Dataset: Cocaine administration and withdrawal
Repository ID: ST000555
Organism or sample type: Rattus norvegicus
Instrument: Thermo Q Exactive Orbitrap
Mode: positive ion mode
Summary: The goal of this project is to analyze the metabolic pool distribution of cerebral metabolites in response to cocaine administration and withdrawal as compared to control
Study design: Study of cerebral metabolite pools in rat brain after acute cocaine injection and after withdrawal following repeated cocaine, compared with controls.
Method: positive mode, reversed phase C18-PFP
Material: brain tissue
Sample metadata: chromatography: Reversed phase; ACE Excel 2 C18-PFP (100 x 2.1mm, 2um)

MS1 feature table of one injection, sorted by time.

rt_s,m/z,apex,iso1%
59,212.1,4.6e4,-
59,425.0,4.0e4,27
60,242.6,5.4e4,-
60,157.2,4.6e4,-
60,265.2,3.5e4,-
60,219.1,1.1e5,25
60,286.1,4.6e4,-
60,192.1,4.1e4,-
60,188.0,3.0e4,-
60,946.1,5.5e4,30
61,148.1,7.9e4,-
61,926.8,5.4e4,-
61,837.5,4.9e4,37
61,114.2,9.6e4,-
61,848.0,5.0e4,35
61,882.0,3.8e4,46
61,225.0,3.6e4,-
61,129.2,3.6e4,-
62,205.1,6.8e4,-
62,152.2,3.4e4,-
62,144.3,3.3e4,-
63,641.6,6.2e4,-
63,810.8,5.4e4,24
63,454.1,4.9e4,23
63,856.3,3.1e4,-
63,845.3,9.4e4,-
63,168.2,6.2e4,-
63,227.5,5.5e4,-
63,183.1,3.3e4,-
63,184.2,3.1e4,-
63,167.1,9.2e4,-
64,279.9,7.3e4,-
64,261.9,5.6e4,-
64,204.2,3.3e4,-
64,282.9,3.0e4,-
64,108.3,7.4e4,-
64,203.1,6.4e4,-
64,259.8,2.6e4,-
65,109.1,8.0e4,-
65,521.1,3.4e4,29
65,352.9,1.0e5,23
65,933.3,5.8e4,39
65,261.0,5.2e4,-
65,371.0,4.2e4,-
65,996.3,3.9e4,-
65,857.6,3.7e4,42
65,927.6,3.5e4,-
65,369.7,3.3e4,-
66,981.1,5.2e4,43
66,924.7,5.1e4,-
66,503.3,4.9e4,-
66,841.2,4.2e4,-
66,200.8,3.0e4,-
66,838.4,2.9e4,-
66,839.3,2.9e4,-
66,857.3,2.6e4,60
66,487.7,8.1e4,-
66,993.3,6.0e4,39
66,320.7,4.7e4,19
66,655.7,4.4e4,-
66,327.3,3.8e4,-
66,213.0,3.6e4,-
66,244.4,3.0e4,-
66,909.4,2.9e4,39
66,992.8,9.8e4,40
66,107.2,6.3e4,-
66,136.2,5.4e4,-
66,823.1,5.1e4,-
66,824.1,4.4e4,71
66,306.1,3.9e4,-
66,999.5,2.7e4,-
67,485.5,8.7e4,25
67,984.3,4.3e4,-
67,907.0,3.1e4,-
67,914.9,2.9e4,54
67,983.2,2.8e4,-
67,324.9,4.3e4,-
67,970.9,4.0e4,-
67,972.7,3.0e4,64
67,296.7,6.4e4,-
67,345.8,5.5e4,29
67,990.1,4.3e4,-
67,288.7,2.8e4,-
68,300.9,8.6e4,-
68,261.2,7.2e4,-
68,285.8,5.0e4,-
68,316.3,4.8e4,-
68,333.1,4.0e4,-
68,375.3,3.4e4,-
68,333.9,3.1e4,-
68,89.5,2.9e4,-
68,289.2,2.9e4,-
68,670.1,2.7e4,-
68,250.2,7.9e4,28
68,415.6,7.1e4,21
68,258.2,6.1e4,25
68,262.2,4.8e4,-
68,215.2,4.6e4,-
68,497.6,3.3e4,30
68,454.2,2.9e4,31
